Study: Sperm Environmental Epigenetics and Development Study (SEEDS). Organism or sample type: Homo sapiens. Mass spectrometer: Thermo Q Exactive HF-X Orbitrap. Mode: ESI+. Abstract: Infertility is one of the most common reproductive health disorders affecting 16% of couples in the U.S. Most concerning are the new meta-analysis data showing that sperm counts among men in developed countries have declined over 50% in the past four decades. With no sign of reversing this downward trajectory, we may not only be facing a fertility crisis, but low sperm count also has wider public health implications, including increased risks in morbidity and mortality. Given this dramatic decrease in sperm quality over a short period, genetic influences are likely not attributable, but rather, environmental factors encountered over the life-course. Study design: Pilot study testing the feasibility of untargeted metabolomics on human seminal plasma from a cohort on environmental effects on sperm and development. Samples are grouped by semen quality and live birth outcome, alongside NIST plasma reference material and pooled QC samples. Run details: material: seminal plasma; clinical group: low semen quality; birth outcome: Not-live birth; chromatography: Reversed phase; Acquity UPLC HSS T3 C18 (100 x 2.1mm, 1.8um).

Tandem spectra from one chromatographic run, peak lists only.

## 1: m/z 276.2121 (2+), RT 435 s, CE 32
276.214 (100), 268.201 (15), 267.698 (49), 267.206 (24), 258.693 (31), 253.212 (29), 244.696 (40), 112.112 (52), 84.081 (32), 58.065 (33)

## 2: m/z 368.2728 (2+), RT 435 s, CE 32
479.365 (18), 463.317 (35), 346.777 (51), 346.280 (100), 337.770 (22), 309.237 (32), 129.139 (27), 112.112 (90), 84.080 (71), 58.065 (20)

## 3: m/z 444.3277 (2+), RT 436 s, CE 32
444.329 (100), 435.822 (27), 435.317 (64), 434.817 (54), 426.812 (14), 426.312 (13), 129.139 (18), 112.113 (68), 110.070 (10), 84.081 (29)

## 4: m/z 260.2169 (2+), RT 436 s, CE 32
252.208 (30), 251.704 (100), 242.101 (30), 213.960 (46), 203.939 (34), 185.929 (32), 183.912 (36), 168.926 (29), 112.112 (44), 84.081 (38)

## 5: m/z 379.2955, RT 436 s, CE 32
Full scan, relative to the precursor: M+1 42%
362.268 (86), 308.220 (100)

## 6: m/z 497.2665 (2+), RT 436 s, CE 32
636.371 (33), 523.288 (31), 424.218 (31), 261.155 (32), 245.077 (100), 217.082 (84), 181.061 (29), 136.076 (30), 129.102 (42), 86.096 (60)

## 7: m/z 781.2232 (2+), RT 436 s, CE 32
1541.408 (7), 1540.422 (14), 1539.423 (17), 781.215 (100), 274.091 (5), 216.098 (6), 186.076 (3), 136.075 (3), 126.055 (4), 110.072 (5)

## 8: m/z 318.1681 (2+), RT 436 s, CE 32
333.209 (10), 315.195 (15), 297.190 (19), 220.885 (12), 218.868 (11), 156.077 (100), 112.111 (9), 110.072 (40), 84.081 (13), 84.045 (10)

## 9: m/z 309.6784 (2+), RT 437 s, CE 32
334.238 (24), 309.677 (100), 286.676 (54), 246.154 (19), 208.885 (15), 204.636 (28), 156.077 (57), 130.050 (72), 110.072 (68), 84.045 (25)

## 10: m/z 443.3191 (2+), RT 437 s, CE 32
443.322 (100), 434.813 (27), 434.314 (49), 425.803 (12), 425.311 (6), 197.166 (7), 129.138 (8), 112.112 (34), 98.096 (8), 84.080 (15)

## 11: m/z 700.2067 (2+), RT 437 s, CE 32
1378.399 (11), 1377.445 (15), 1359.430 (3), 700.206 (100), 688.336 (3), 677.593 (3), 147.076 (3), 130.050 (3), 129.102 (4), 110.072 (9)

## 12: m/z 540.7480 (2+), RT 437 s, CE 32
853.409 (32), 540.747 (68), 531.758 (41), 382.901 (33), 374.301 (32), 177.059 (49), 159.048 (100), 110.072 (63), 86.096 (84), 84.081 (43)
